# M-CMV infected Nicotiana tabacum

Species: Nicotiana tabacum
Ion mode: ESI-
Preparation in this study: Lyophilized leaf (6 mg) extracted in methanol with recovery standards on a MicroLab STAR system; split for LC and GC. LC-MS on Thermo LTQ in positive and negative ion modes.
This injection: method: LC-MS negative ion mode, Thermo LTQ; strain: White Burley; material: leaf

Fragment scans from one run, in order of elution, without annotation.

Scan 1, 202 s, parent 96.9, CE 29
52.7 4
96.9 100

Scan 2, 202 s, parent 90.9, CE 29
60.9 1
70.9 1
75.9 1
90.8 100

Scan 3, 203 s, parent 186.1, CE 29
90.8 14
91.9 22
92.8 13
115.9 18
116.7 16
122.9 21
123.9 54
124.9 41
139.9 16
141.0 22
146.0 13
147.1 51
147.9 47
154.5 16
165.4 14
166.3 29
167.0 100
167.9 71

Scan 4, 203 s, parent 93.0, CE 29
59.0 1
92.8 100

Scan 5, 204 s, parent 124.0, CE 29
59.8 1
61.7 100
77.4 1
79.1 15
79.8 59
90.7 1
91.8 6
92.9 3
96.6 3
103.9 2
104.9 11
105.9 2
107.7 1
123.8 28

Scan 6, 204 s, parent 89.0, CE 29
87.9 11
88.8 100

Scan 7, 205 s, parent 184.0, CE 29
88.8 89
89.9 20
91.8 25
115.8 25
120.0 26
120.9 33
132.0 17
132.9 19
138.8 37
139.9 33
140.9 39
145.0 22
146.0 35
147.0 34
154.9 25
164.1 21
164.9 100
165.9 94

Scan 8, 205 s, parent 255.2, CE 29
86.8 4
120.9 18
121.9 5
166.8 6
192.0 4
193.0 9
211.3 45
212.1 5
221.9 9
223.1 7
224.8 17
228.9 9
237.1 47
238.2 7
240.8 11
241.5 12
253.3 4
255.0 100

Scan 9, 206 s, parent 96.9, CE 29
52.7 3
96.8 100

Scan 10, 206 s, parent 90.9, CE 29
72.9 1
76.9 1
90.7 100

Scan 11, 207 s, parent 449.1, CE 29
167.0 2
210.8 3
238.9 21
239.9 2
240.9 100
242.1 6
256.9 69
258.0 4
259.0 3

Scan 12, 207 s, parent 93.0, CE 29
60.0 1
72.9 1
92.8 100

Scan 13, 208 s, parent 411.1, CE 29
130.9 5
142.9 8
146.9 2
149.0 21
154.9 2
160.9 68
189.1 9
202.9 5
220.8 100
351.2 2

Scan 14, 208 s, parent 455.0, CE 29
144.0 6
145.0 6
169.2 7
181.0 6
242.4 11
313.0 11
322.3 28
336.0 6
340.0 100
341.3 29
357.1 7
366.2 6
391.4 8
392.4 6
393.0 5
410.9 15
413.2 8
437.3 27

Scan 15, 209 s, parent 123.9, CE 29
59.7 1
60.8 2
61.7 100
73.1 1
76.9 1
78.6 5
79.6 77
81.1 1
91.2 2
91.9 1
93.0 3
93.8 1
103.8 3
104.8 8
109.4 1
123.9 24

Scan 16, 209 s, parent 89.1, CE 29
87.7 7
88.7 100

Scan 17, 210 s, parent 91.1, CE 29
89.9 8
90.8 100

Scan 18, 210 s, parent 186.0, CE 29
90.9 12
91.9 16
92.9 26
115.9 18
121.9 17
123.0 19
123.8 38
124.9 39
140.9 25
145.9 15
146.9 40
147.9 52
149.0 15
155.1 16
165.9 41
167.0 100
168.0 47
185.8 11

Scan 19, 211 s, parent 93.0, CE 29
59.9 1
60.9 1
73.9 1
92.7 100

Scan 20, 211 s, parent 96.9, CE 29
52.7 2
96.7 100

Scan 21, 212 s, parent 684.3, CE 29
281.1 2
293.0 3
564.4 1
580.3 5
608.3 100
609.3 37
612.2 2
613.3 1
634.5 2
638.3 3
640.3 41
641.4 15
652.3 26
653.5 9
656.4 15
657.4 5
666.4 20
667.3 5

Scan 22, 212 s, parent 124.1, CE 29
59.8 3
60.8 3
61.8 100
79.0 11
79.7 54
90.9 3
91.9 4
92.9 4
104.0 5
104.9 9
105.8 2
107.9 2
123.8 39

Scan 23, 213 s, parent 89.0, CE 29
87.9 12
88.8 100

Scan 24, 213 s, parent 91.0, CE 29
58.9 1
90.8 100

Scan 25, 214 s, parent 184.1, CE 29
88.7 70
90.8 16
91.7 25
119.8 14
120.9 28
133.0 12
137.0 13
138.9 38
139.9 24
141.0 47
144.8 15
146.0 24
147.0 22
154.0 17
155.0 21
165.0 74
165.9 100
167.1 13

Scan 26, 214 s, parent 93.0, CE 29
92.3 20
92.9 100

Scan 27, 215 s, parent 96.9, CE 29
52.7 3
96.7 100

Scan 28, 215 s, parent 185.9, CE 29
90.8 17
91.9 23
92.9 18
115.9 13
117.0 12
121.8 17
122.8 16
123.9 31
124.8 19
141.1 13
145.9 15
146.8 34
147.9 26
149.0 9
154.9 11
166.0 34
167.0 100
168.0 34

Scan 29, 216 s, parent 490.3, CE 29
356.4 2
357.3 1
374.3 54
375.3 100
376.3 19
446.5 7
447.5 2
472.2 18
473.4 4

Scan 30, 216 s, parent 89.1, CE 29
58.9 1
70.9 1
88.8 100

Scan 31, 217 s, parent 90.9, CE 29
71.0 1
72.0 1
77.0 1
90.8 100

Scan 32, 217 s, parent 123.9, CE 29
59.9 1
61.8 100
68.7 2
79.1 17
79.7 56
90.7 8
91.9 5
104.1 3
104.9 11
105.9 2
107.8 1
123.9 28

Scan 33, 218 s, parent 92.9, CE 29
61.9 1
71.9 1
92.7 100

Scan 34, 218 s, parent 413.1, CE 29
353.2 100
371.3 2

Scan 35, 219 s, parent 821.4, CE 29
337.3 2
517.3 31
518.2 5
641.5 1
653.3 2
654.4 3
666.4 1
685.3 4
686.3 9
687.3 2
698.3 38
745.5 2
749.3 1
771.3 1
789.4 100
790.4 31
803.4 5
804.5 1

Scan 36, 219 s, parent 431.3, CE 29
125.1 7
168.9 2
187.0 100
188.1 9
243.1 2
261.1 90
262.2 16
287.4 2
371.2 3
393.1 2
413.2 1
414.4 2

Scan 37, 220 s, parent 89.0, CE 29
87.8 11
88.8 100

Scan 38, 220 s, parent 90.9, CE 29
58.9 1
72.9 1
76.0 1
88.9 1
90.8 100

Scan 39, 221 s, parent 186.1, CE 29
90.9 18
91.7 25
92.9 22
115.9 10
116.8 12
122.9 12
123.9 61
125.0 29
134.7 11
141.0 24
146.8 44
148.0 50
149.0 12
153.9 10
154.8 18
166.0 39
166.8 100
168.0 51

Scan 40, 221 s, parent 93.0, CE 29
60.9 1
72.9 1
92.8 100

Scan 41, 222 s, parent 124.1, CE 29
59.8 3
60.8 2
61.8 100
79.6 86
81.0 2
82.6 2
90.6 5
91.7 6
92.7 1
103.8 6
104.8 17
107.8 1
123.9 46

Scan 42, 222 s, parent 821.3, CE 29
517.3 2
518.4 2
657.4 2
666.3 4
667.5 1
670.4 1
698.3 100
699.3 20
700.4 1
727.4 2
758.5 2
771.4 5
772.4 2
788.3 2
789.4 10
790.4 3
803.3 29
804.4 10

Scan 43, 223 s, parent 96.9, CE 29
52.6 3
96.7 100

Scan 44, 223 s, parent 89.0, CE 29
88.0 16
88.8 100

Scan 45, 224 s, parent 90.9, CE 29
72.9 1
90.8 100

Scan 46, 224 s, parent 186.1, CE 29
90.8 20
91.9 16
92.9 15
115.8 21
121.9 12
122.9 8
123.9 50
125.0 27
141.0 12
145.9 18
146.9 37
147.9 27
149.0 9
153.9 8
165.5 9
166.2 20
167.0 100
168.0 30

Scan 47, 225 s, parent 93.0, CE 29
89.9 1
92.8 100

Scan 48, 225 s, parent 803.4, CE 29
649.4 1
727.4 11
728.6 5
759.3 3
760.4 1
771.4 100
772.4 37

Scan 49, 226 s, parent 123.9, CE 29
59.8 3
61.8 100
79.1 10
79.7 66
90.7 5
91.8 3
92.7 3
103.9 4
104.7 13
108.1 1
123.9 56

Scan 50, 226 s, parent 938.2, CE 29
771.5 1
803.3 100
906.4 1

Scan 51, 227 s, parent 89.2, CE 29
87.9 7
88.8 100

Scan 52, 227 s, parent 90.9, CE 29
71.9 1
90.7 100

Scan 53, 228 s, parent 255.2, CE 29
124.9 7
180.9 24
193.1 8
193.9 5
194.9 6
197.4 6
198.0 32
199.9 5
210.0 8
211.2 21
212.1 100
223.1 6
225.1 8
229.1 5
237.3 29
240.9 7
241.9 7
255.2 88

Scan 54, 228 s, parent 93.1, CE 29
92.1 6
92.8 100

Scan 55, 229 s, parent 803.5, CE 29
666.5 6
667.3 5
727.5 2
728.5 1
771.3 100
772.3 36

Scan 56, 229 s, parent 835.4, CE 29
712.3 2
771.4 21
772.4 6
803.3 100
804.4 24

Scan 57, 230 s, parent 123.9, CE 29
59.7 2
61.8 100
79.7 73
90.7 4
91.9 4
92.8 2
93.9 1
104.0 6
104.9 9
106.0 3
123.9 25

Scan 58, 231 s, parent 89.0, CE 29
60.9 1
74.9 1
88.7 100

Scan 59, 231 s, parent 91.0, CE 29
58.9 1
60.1 1
70.9 1
72.0 1
90.7 100

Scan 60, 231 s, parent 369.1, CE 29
112.9 7
118.9 8
124.9 1
130.8 4
142.9 12
149.0 1
160.9 12
178.9 100

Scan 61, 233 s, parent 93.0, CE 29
92.2 11
92.9 100

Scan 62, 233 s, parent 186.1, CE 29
90.8 28
91.8 28
92.8 12
115.9 18
116.8 13
122.9 14
123.9 72
125.0 32
134.9 11
140.9 27
146.0 15
146.9 26
148.0 41
148.9 12
155.0 11
165.8 40
166.9 100
167.9 50

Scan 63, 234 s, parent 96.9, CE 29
52.8 3
96.8 100

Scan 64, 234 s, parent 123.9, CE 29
61.6 100
79.6 87
90.8 7
91.9 1
92.9 2
103.9 3
104.8 13
123.7 25

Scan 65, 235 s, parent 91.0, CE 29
71.0 1
72.0 1
90.7 100

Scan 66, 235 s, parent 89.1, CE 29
87.9 8
88.7 100

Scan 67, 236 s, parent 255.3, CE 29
96.9 4
154.0 4
161.1 3
171.0 6
186.9 4
193.2 8
210.2 6
211.1 27
212.0 15
223.2 9
224.9 8
225.5 4
235.6 6
237.3 30
238.2 13
239.9 15
242.9 3
255.1 100

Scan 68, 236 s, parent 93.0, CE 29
73.0 1
77.0 1
92.7 100

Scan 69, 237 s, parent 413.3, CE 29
138.9 1
240.9 100
242.0 8
259.0 2

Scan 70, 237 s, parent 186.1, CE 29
90.9 12
91.9 18
92.8 18
115.9 13
117.0 9
121.9 10
122.8 12
123.9 31
124.9 28
134.9 14
140.9 9
145.9 11
146.9 47
147.9 36
149.0 11
165.9 21
167.0 100
167.9 31

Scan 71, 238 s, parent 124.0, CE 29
59.7 5
61.2 11
61.9 100
79.6 93
90.6 9
91.8 4
92.7 7
103.7 5
104.8 18
123.9 35

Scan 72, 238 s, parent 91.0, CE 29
70.9 1
89.0 1
90.8 100

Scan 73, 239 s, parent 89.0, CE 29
87.9 12
88.7 100

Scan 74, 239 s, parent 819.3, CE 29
257.1 5
301.1 10
337.3 4
517.3 100
518.3 8
696.3 10
697.3 8
743.3 4
747.3 2
756.7 1
775.3 13
776.4 3
787.3 25
788.4 5
801.4 2
